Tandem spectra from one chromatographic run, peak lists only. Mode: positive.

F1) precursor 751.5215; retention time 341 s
81.0384;3
95.0545;2
109.0746;2
184.0547;5
185.1138;2
187.1274;2
245.1404;2
313.2649;2
425.2130;3
575.5009;5
576.5057;17
577.5066;5
749.4265;3
751.5204;100

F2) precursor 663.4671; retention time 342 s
184.0541;3
495.2734;1
661.3626;1
661.4067;2
661.4597;1
663.4667;100

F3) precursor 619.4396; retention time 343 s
289.9313;6
331.9436;10
351.9507;6
393.9632;21
413.9706;12
415.9665;9
455.9826;17
457.9795;6
475.9887;17
477.9857;35
540.0046;86
541.0073;6
558.0153;27
619.4390;100

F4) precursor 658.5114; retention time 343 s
89.0295;61
133.0619;100
177.0929;42
203.0873;12
207.0810;10
221.1210;8
259.1564;85
317.1598;11
376.3143;12
459.2788;58
460.2769;14
589.3425;9
655.3751;10
656.3917;9

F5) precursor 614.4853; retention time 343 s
89.0293;46
133.0391;8
133.0623;100
134.0648;12
177.0931;37
221.1221;13
233.1062;8
243.0841;7
327.1892;13
371.2223;14
415.2466;54
416.2464;10
611.3860;8
612.3484;6

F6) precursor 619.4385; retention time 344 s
269.9248;5
289.9308;5
331.9441;10
393.9644;21
413.9705;12
415.9673;11
455.9832;18
457.9792;5
475.9901;19
477.9858;34
540.0038;89
541.0046;7
558.0142;26
619.4389;100

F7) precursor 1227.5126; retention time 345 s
155.0478;4
388.1837;1
453.1683;2
539.2108;3
711.2753;4
1055.4346;1
1227.5134;100

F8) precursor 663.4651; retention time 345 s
184.0540;4
222.0946;3
462.2521;4
476.2645;5
548.3262;3
589.3588;16
590.3621;3
661.4145;100
663.4661;78

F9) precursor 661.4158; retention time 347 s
222.0950;2
335.1891;1
349.2005;1
363.1812;1
377.1956;1
462.2543;4
463.2635;1
476.2688;5
534.3173;2
548.3398;2
589.3574;15
590.3607;6
591.3578;1
661.4162;100

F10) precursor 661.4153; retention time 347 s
222.0963;4
335.1843;2
349.2013;1
363.1777;1
462.2514;5
476.2679;8
477.2690;2
534.3148;1
548.3286;3
589.3569;20
590.3638;6
591.3625;2
659.3965;1
661.4164;100

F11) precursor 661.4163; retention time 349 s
184.0542;3
222.0950;5
335.1809;2
430.2698;2
435.2375;2
462.2535;5
476.2681;10
477.2811;2
534.3079;3
548.3298;3
589.3564;22
590.3590;7
591.3603;2
661.4149;100

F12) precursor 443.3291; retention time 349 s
107.0567;2
135.0928;2
159.0982;2
184.0539;2
251.1110;1
440.3837;12
441.2806;2
441.3829;5
443.3294;100

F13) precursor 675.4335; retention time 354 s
133.0616;8
184.0528;48
185.0546;4
195.0807;3
277.1423;3
319.1404;3
476.2672;10
490.2909;7
562.3617;3
589.3553;4
603.3723;14
604.3703;5
605.3824;3
675.4318;100

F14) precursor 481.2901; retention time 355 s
226.0280;3
243.1232;3
353.2598;3
355.2164;57
356.2169;13
373.2244;3
479.3451;4
481.2887;100

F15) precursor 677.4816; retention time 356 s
128.9289;3
184.0544;53
185.0583;7
476.2704;5
543.3640;4
548.3275;3
589.3607;3
590.3634;3
603.3676;4
675.4358;29
677.4821;100

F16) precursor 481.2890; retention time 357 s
147.0947;2
149.1109;2
225.0284;2
299.0514;2
355.2166;51
356.2208;12
479.2271;3
479.2997;3
479.3481;4
481.2887;100

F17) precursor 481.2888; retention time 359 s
128.0452;3
237.0990;3
355.2156;38
356.2173;16
373.2279;6
479.3127;3
479.3587;3
481.2910;100

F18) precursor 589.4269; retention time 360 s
109.0748;2
184.0544;4
334.2279;2
411.3575;12
558.0259;2
587.4030;3
587.5030;2
589.4302;100

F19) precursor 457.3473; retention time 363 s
71.0514;3
119.0613;3
135.0932;4
149.1081;3
173.1070;4
175.1271;6
189.1468;3
203.1263;3
213.1097;3
421.3408;6
437.3390;6
440.3611;5
455.3458;19
457.3452;100

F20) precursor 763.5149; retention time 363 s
153.1062;12
169.1396;12
183.1187;36
184.0550;63
185.0570;12
251.2237;26
279.2170;24
313.2634;22
467.3690;24
468.3681;13
589.4807;36
590.4850;12
591.4963;100
592.4974;63

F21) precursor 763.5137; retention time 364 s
153.1058;13
169.1387;9
183.1196;22
184.0534;66
251.2215;19
252.2239;15
279.2202;26
313.2632;16
437.1895;17
467.3692;28
589.4807;25
591.4974;100
592.5007;52
593.5023;11

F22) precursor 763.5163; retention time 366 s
153.1054;11
169.1387;18
183.1180;21
184.0540;47
251.2233;18
279.2190;38
311.2477;11
467.3710;25
468.3676;10
589.4818;34
590.4883;19
591.4977;100
592.5005;51
593.5023;19

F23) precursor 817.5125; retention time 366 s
184.0543;100
313.2618;6
353.2586;8
437.1928;3
579.2845;8
591.4959;57
592.5001;25
593.5119;5
645.5109;3
782.5609;4
814.5588;4
815.5363;5
817.5126;14

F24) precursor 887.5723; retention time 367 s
184.0541;7
459.2237;9
473.2296;9
474.2322;7
515.2407;34
516.2451;19
547.2690;7
548.2776;7
575.2652;100
576.2688;44
577.2698;9
869.5627;7
885.5596;41
887.5641;65

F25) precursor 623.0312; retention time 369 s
289.9321;7
331.9442;13
351.9525;12
393.9634;24
413.9713;15
415.9666;15
455.9820;17
457.9781;7
475.9891;21
477.9853;42
540.0041;100
541.0051;11
558.0146;32
623.0317;99

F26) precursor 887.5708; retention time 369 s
184.0539;10
459.2115;6
473.2295;7
488.2559;4
515.2394;28
516.2475;16
547.2737;8
575.2637;100
576.2660;40
577.2708;7
869.5660;5
870.5678;5
885.5517;28
887.5748;54

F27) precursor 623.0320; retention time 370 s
289.9322;7
331.9442;13
351.9506;9
393.9639;24
413.9705;13
415.9677;13
455.9837;20
457.9779;7
475.9904;25
477.9849;36
540.0035;100
541.0070;8
558.0154;32
623.0319;92

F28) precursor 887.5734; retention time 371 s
259.1550;6
459.2098;5
473.2335;6
515.2411;29
516.2454;14
517.2549;5
547.2681;8
575.2634;100
576.2679;38
577.2730;10
869.5632;9
870.5654;12
885.5559;41
887.5709;53

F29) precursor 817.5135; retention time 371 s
184.0538;94
185.0553;8
194.9796;4
353.2567;18
579.2804;14
580.2811;5
591.4969;100
592.5011;30
593.5088;9
625.3432;8
647.5247;4
755.4856;4
815.5197;4
817.5098;16

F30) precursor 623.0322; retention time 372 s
289.9328;7
331.9451;12
351.9505;8
393.9635;22
413.9720;15
415.9665;13
455.9821;19
457.9784;6
475.9892;22
477.9855;38
540.0037;90
541.0070;11
558.0152;31
623.0327;100

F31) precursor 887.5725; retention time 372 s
184.0535;10
259.1570;10
473.2289;6
487.2419;5
515.2431;31
516.2405;8
547.2686;5
575.2651;100
576.2668;41
577.2738;5
869.5577;7
870.5513;6
885.5552;36
887.5702;61

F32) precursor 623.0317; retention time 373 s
289.9328;6
331.9445;12
351.9521;9
393.9643;19
413.9717;11
415.9669;13
455.9835;17
457.9777;7
475.9892;21
477.9858;36
540.0045;87
541.0071;8
558.0143;30
623.0320;100

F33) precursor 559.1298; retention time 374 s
223.0476;14
224.0483;6
225.0305;7
283.0383;5
285.0016;7
286.9950;6
299.0532;6
301.0480;13
355.0621;7
356.0614;7
357.0588;13
358.0637;5
359.0619;5
559.1277;100

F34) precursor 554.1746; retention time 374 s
223.0481;73
224.0480;13
225.0273;58
227.0247;18
266.9857;15
281.0378;22
284.9967;42
285.9986;11
299.0506;68
300.0515;14
355.0626;100
356.0591;23
357.0625;18
371.0946;24

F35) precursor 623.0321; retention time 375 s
289.9315;8
331.9449;12
351.9510;11
393.9647;23
413.9708;13
415.9668;15
455.9833;21
457.9791;7
475.9894;20
477.9853;45
540.0044;100
541.0087;11
558.0141;32
623.0320;90

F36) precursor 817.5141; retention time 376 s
184.0537;77
194.9859;4
353.2592;15
354.2646;7
579.2781;12
580.2894;4
591.4952;100
592.5048;42
593.5036;5
625.3461;5
815.4870;5
815.5764;3
815.6653;3
817.5107;20

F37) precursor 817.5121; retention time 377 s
86.0657;4
184.0540;88
185.0583;6
194.9830;5
313.2618;6
353.2566;21
481.3089;4
579.2790;9
580.2903;4
591.4961;100
592.4971;37
593.5016;8
814.5641;4
817.5142;20

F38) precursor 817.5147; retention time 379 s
184.0539;65
194.9857;8
313.2623;5
314.2638;3
353.2587;25
561.2604;3
579.2794;13
591.4948;100
592.4978;28
593.5001;8
814.5550;6
817.5105;30

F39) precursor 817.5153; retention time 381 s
149.0017;7
184.0540;85
185.0560;11
194.9837;5
353.2617;30
354.2547;6
437.1978;6
579.2786;14
591.4948;100
592.4993;51
593.4980;7
814.5483;5
815.5857;6
817.5101;23

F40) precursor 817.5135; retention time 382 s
184.0541;97
185.0559;7
248.9904;5
313.2646;4
353.2593;23
437.1784;4
579.2812;25
580.2816;6
589.4805;6
591.4953;100
592.4996;62
593.5015;11
814.5755;6
817.5165;26

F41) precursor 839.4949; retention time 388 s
184.0558;12
293.1211;4
313.2669;4
583.2527;12
584.2507;7
837.4862;5
837.5372;6
839.4976;100

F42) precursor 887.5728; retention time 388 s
459.2139;5
473.2315;6
487.2430;4
515.2410;35
516.2459;11
547.2691;10
575.2635;100
576.2673;47
577.2694;9
593.2754;4
869.5578;8
870.5620;4
885.5558;45
887.5707;45

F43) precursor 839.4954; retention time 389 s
184.0531;11
583.2510;18
584.2595;7
837.4995;4
837.5623;5
839.4966;100

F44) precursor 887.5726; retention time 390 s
459.2139;8
473.2280;11
487.2473;5
515.2401;39
516.2457;15
547.2700;8
548.2758;4
575.2632;100
576.2665;45
577.2729;8
869.5599;9
870.5659;6
885.5588;46
887.5718;34

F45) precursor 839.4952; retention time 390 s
118.0561;4
184.0532;21
275.1870;5
583.2573;28
584.2549;7
836.5870;5
837.4570;5
837.5458;9
837.5977;4
837.6540;5
839.4992;100

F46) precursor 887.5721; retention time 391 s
184.0556;3
459.2118;3
473.2280;7
487.2434;6
515.2419;27
516.2441;12
547.2698;8
575.2649;100
576.2667;33
577.2712;7
869.5629;7
870.5715;6
885.5588;44
887.5709;39

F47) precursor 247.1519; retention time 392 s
107.0320;15
124.0615;100
125.0659;7
148.0639;27
165.0939;9
189.0956;5

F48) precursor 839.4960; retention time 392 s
184.0558;21
583.2507;22
584.2476;4
836.6571;3
837.5095;4
839.4976;100

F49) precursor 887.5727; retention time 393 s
459.2146;4
473.2306;9
474.2326;3
487.2456;4
515.2411;28
516.2441;12
547.2691;8
575.2637;100
576.2678;39
577.2704;8
869.5609;8
870.5621;6
885.5557;42
887.5668;41

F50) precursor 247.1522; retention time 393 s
107.0321;11
124.0615;100
125.0645;5
148.0641;26
165.0918;15

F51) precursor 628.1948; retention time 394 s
223.0473;50
225.0285;22
266.9855;12
281.0412;12
284.9963;41
299.0493;45
300.0502;13
355.0620;100
356.0626;32
357.0595;19
359.0220;26
371.0922;18
373.0814;12
429.0814;13

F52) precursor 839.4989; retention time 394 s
101.0360;4
135.0932;4
184.0539;11
530.3665;4
583.2532;16
584.2576;6
653.3773;3
837.5621;4
839.4954;100

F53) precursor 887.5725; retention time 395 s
459.2177;4
473.2316;7
474.2316;3
487.2421;4
515.2424;27
516.2437;10
547.2686;6
575.2642;100
576.2683;40
577.2717;8
869.5635;5
870.5662;4
885.5580;41
887.5718;39

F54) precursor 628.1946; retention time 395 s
223.0475;52
225.0272;25
281.0383;17
284.9970;52
285.9990;14
299.0511;59
300.0530;14
355.0609;100
356.0628;33
357.0596;24
359.0196;36
371.0943;25
372.0931;13
429.0835;10

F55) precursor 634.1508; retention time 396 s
73.0137;5
223.0500;7
225.0444;10
227.0223;5
286.9921;8
299.0538;9
300.0558;5
301.0479;7
302.0532;5
356.0627;8
357.0618;16
358.0611;9
359.0569;10
634.1516;100

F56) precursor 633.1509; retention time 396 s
223.0476;13
225.0279;10
225.0414;9
285.0004;13
299.0482;12
300.0464;7
301.0488;12
355.0605;15
356.0656;7
357.0607;26
358.0620;7
361.0203;10
373.0891;7
633.1501;100

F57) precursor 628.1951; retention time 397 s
73.0145;14
223.0473;65
224.0474;17
225.0282;39
266.9877;15
281.0389;15
284.9981;41
299.0506;68
300.0531;18
355.0615;100
356.0615;38
357.0594;22
359.0206;31
371.0929;26

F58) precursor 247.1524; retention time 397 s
107.0327;12
124.0614;100
125.0638;5
148.0629;26
165.0922;8

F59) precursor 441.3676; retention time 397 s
81.0377;4
107.0580;4
109.0721;6
123.0166;5
189.1466;9
215.1622;5
217.1418;5
233.1754;11
287.2241;10
288.2323;4
423.3579;5
439.1855;8
439.2263;4
441.3662;100

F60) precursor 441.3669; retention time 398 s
121.0797;6
135.0924;5
149.0713;12
149.1116;9
173.0019;5
189.1457;9
191.1568;6
215.1633;6
233.1698;6
235.1539;6
287.2234;19
439.1956;6
439.3529;12
441.3685;100

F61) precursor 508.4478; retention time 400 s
256.2474;14
283.2528;11
508.4509;100

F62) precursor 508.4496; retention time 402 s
111.0901;3
228.2162;4
256.2519;8
283.2513;10
505.4306;4
508.4482;100

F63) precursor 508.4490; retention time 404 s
109.0728;6
256.2492;13
283.2519;10
289.1718;4
407.8141;3
505.3388;3
508.4485;100

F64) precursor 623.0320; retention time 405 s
289.9326;7
331.9437;11
351.9516;12
353.9463;6
393.9637;21
413.9711;16
415.9656;13
455.9821;21
475.9890;22
477.9857;38
540.0041;98
541.0093;10
558.0156;32
623.0322;100

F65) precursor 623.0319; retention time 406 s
289.9307;7
331.9441;11
351.9526;10
353.9484;5
393.9638;23
413.9705;13
415.9673;15
455.9831;19
475.9890;24
477.9863;40
540.0040;100
541.0083;9
558.0156;33
623.0323;93

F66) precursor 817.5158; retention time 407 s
184.0553;13
353.2560;12
354.2624;4
579.2769;10
580.2820;5
591.4952;100
592.4990;32
593.5065;8
817.5184;18

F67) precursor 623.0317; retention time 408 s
289.9313;6
331.9451;9
351.9533;8
393.9639;18
413.9717;12
415.9660;12
455.9832;18
457.9758;6
475.9900;16
477.9851;34
540.0038;91
541.0056;9
558.0155;30
623.0328;100

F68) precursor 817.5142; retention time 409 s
184.0548;11
248.9920;4
313.2642;3
335.2480;3
353.2584;18
354.2593;5
579.2807;14
580.2870;3
591.4946;100
592.4993;43
593.5005;10
815.6281;4
817.5132;23

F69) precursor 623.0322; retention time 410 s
289.9318;7
331.9441;11
351.9493;7
393.9626;22
413.9708;13
415.9654;14
455.9826;16
457.9781;5
475.9892;17
477.9862;39
540.0041;90
541.0076;9
558.0152;29
623.0317;100

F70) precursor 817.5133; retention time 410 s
184.0536;12
230.9779;3
313.2645;5
335.2465;4
353.2586;18
354.2614;5
579.2833;18
580.2835;4
591.4946;100
592.4993;42
593.5018;7
815.6177;3
817.5116;26

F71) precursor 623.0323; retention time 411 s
289.9307;7
331.9448;13
351.9502;9
393.9643;22
413.9710;13
415.9667;14
455.9829;20
457.9788;7
475.9907;23
477.9857;40
540.0046;94
541.0060;10
558.0154;33
623.0315;100

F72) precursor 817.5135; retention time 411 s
184.0530;12
230.9750;3
313.2628;3
353.2574;16
579.2827;15
580.2833;4
591.4964;100
592.4977;40
593.5032;7
817.5141;20

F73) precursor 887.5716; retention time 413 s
473.2307;7
487.2449;4
515.2419;21
516.2450;8
547.2697;7
575.2643;71
576.2669;28
577.2704;6
869.5598;6
870.5655;4
885.5565;100
887.5701;55

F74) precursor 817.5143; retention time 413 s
184.0532;10
230.9768;6
248.9902;3
313.2611;5
353.2558;19
354.2616;6
579.2817;13
580.2841;5
591.4944;100
592.4985;33
593.5026;8
815.6149;5
817.5140;19

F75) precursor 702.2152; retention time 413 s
167.0357;15
223.0476;45
225.0280;17
284.9999;25
299.0506;58
300.0515;14
355.0615;100
356.0619;34
357.0593;28
359.0218;41
360.0220;14
371.0930;21
372.0930;16
429.0828;31

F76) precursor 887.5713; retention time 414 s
459.2126;3
473.2279;4
515.2415;17
516.2453;7
547.2693;6
575.2637;61
576.2679;23
577.2676;5
869.5602;5
870.5685;3
885.5570;100
887.5698;53

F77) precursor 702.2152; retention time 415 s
167.0349;12
184.0527;11
223.0467;38
225.0275;15
284.9973;27
299.0500;50
300.0493;11
355.0612;100
356.0613;36
357.0578;17
359.0202;37
360.0213;15
371.0937;20
429.0830;17

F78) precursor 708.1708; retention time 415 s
184.0517;5
224.0492;6
285.0009;6
299.0517;5
300.0546;8
301.0504;4
355.0607;9
356.0622;10
357.0614;11
358.0594;11
359.0595;5
360.0200;5
361.0192;7
708.1733;100

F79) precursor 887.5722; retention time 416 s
473.2297;5
515.2424;20
516.2438;7
547.2692;6
575.2644;64
576.2664;23
577.2701;4
825.5331;3
869.5663;5
885.5584;100
887.5707;53

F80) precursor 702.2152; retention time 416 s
167.0350;10
223.0480;45
225.0268;18
284.9991;28
299.0506;41
300.0533;11
355.0612;100
356.0623;35
357.0607;16
359.0211;42
360.0215;17
371.0931;22
429.0826;20
430.0845;11

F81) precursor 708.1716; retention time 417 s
184.0551;18
223.0472;9
225.0428;9
280.2505;6
301.0485;5
302.0485;6
356.0631;9
357.0594;20
358.0585;7
359.0247;5
359.0569;7
361.0175;11
362.0166;7
708.1705;100

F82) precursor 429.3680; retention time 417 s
81.0404;10
95.0198;7
95.0548;7
107.0577;8
131.0620;7
147.0921;8
157.0794;7
159.0979;6
163.0901;9
175.0909;14
393.3428;12
411.3576;15
427.2979;12
429.3668;100

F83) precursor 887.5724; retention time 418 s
459.2167;3
473.2316;4
515.2420;16
516.2455;6
547.2706;6
575.2639;55
576.2672;24
577.2720;5
825.5366;3
869.5612;4
885.5574;100
887.5698;47

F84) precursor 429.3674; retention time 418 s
105.0427;13
109.0735;15
131.0581;12
135.0577;11
135.0924;13
147.0950;11
157.0775;20
159.0946;16
175.0905;20
393.3490;18
411.3564;19
412.3594;14
427.2990;18
429.3680;100

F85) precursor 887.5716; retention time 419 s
473.2318;4
515.2411;17
516.2433;6
547.2697;6
575.2641;61
576.2678;25
577.2719;4
825.5334;3
869.5616;4
885.5567;100
887.5706;49

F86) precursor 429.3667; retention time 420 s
81.0402;10
95.0555;11
109.0741;11
145.0835;11
149.0741;13
159.0945;11
175.0912;12
199.1312;14
393.3464;14
411.3584;37
412.3568;17
427.2399;11
427.2972;16
429.3672;100

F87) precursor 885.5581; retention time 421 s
459.2110;3
473.2305;5
487.2442;3
515.2427;17
516.2440;7
547.2703;5
575.2643;63
576.2684;22
577.2706;3
825.5370;3
827.5511;2
869.5610;4
870.5646;3
885.5571;100

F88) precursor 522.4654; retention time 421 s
100.0847;2
121.0791;1
133.0764;1
154.1020;2
199.1295;1
237.0957;1
476.4628;1
504.4726;1
520.4464;1
522.4650;100

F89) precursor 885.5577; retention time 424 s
459.2154;2
473.2307;4
487.2456;3
515.2411;15
516.2451;6
547.2680;6
575.2641;50
576.2672;18
577.2684;2
593.2737;2
825.5399;3
827.5497;2
869.5637;4
885.5574;100

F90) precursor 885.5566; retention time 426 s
459.2136;3
473.2299;4
515.2415;12
516.2456;3
547.2667;4
575.2643;44
576.2675;16
577.2681;3
593.2769;2
825.5314;2
827.5500;2
869.5597;3
870.5658;3
885.5572;100

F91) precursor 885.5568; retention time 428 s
459.2114;2
473.2291;3
487.2428;2
515.2405;11
516.2451;3
547.2672;5
548.2710;2
575.2634;38
576.2671;14
577.2720;3
825.5361;3
827.5499;2
869.5630;2
885.5577;100

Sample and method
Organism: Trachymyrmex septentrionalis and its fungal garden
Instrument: impact HD
Sample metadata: extract: dichloromethane:methanol 2:1; latitude and longitude as deposited: 34.70 N, 78.62 W; chamber: top; material: fungus garden
Study: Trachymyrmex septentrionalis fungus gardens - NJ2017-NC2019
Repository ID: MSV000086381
